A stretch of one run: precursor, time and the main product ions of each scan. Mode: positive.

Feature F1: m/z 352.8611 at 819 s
195.124:100 351.216:50 335.281:24 351.252:21 196.127:11 271.156:11 177.113:10 319.229:9 205.123:7 321.208:7 319.192:6 303.197:6 333.244:6 336.285:5 303.233:5 305.213:5 289.182:5 227.129:5 301.218:5 277.218:5 191.108:5 176.970:5

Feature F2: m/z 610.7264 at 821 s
355.072:100 356.071:21 291.255:19 396.334:14 357.069:13 247.228:11 371.103:11 335.281:11 352.308:10 313.236:10 353.232:10 305.095:9 356.076:8 374.292:8 365.232:7 377.234:7 327.255:6 314.271:6 421.259:5 313.240:5 299.064:5 204.063:5

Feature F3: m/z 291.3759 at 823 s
151.097:100 261.186:21 289.179:14 213.186:11 181.160:10 215.181:9 237.114:7 259.171:6 152.101:6 273.259:6 159.118:6 289.215:5 176.970:5 191.144:5 277.218:5

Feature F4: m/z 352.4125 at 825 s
335.281:100 195.124:53 336.284:23 177.113:19 293.210:12 229.218:11 289.181:9 350.240:9 279.197:9 350.277:9 303.197:7 217.145:7 196.127:7 185.191:6 271.171:6 221.046:5 277.218:4

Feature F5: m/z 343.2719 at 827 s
279.197:100 277.218:39 295.228:30 297.208:30 309.244:18 261.186:14 311.166:12 280.200:12 298.211:10 251.202:8 278.221:7 296.232:6 243.176:6 311.223:5 310.248:5 325.239:5 291.233:4 312.227:4 330.212:4 225.165:4

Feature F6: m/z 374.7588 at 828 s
325.239:100 279.233:53 293.213:46 326.243:22 373.237:14 307.229:12 275.202:12 311.223:11 280.237:11 357.266:10 294.216:10 327.218:10 247.207:9 323.260:6 249.223:5 373.201:5 281.249:5 217.145:5

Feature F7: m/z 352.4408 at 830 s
350.240:100 319.229:89 333.244:59 301.218:51 305.213:43 273.186:43 176.970:37 327.219:36

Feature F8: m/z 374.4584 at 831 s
279.233:100 325.239:97 293.213:50 280.237:20 326.243:20 281.249:14 357.266:14 247.207:14 249.223:13 275.202:10 294.216:10 307.229:8 229.196:8 231.212:6 360.277:5 183.139:4 311.223:4

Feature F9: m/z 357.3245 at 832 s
247.207:100 279.233:74 293.213:55 229.196:50 275.202:42 280.237:41 297.208:38 311.223:38 309.244:35 294.216:32 326.242:27 279.197:27 355.247:27 249.223:21 307.229:21 325.239:20 183.139:18 277.218:16 217.145:14 265.218:13 289.218:11 231.212:11

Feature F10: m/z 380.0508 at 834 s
356.071:100 190.126:70 378.235:56 378.272:41 229.145:36 356.077:34 247.207:28 331.229:26

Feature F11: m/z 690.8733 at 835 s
500.470:100 501.473:35 166.824:9 502.477:6 672.508:5 482.459:5 250.236:5

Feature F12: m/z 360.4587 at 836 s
297.208:100 279.197:41 311.224:39 298.211:19 305.167:13 312.227:9 280.201:8 174.129:7 261.186:4

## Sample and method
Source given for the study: environmental samples
Sample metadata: extract: PPL solid-phase extraction; method: laboratory 23; material: algae extract 5% in marine DOM
Data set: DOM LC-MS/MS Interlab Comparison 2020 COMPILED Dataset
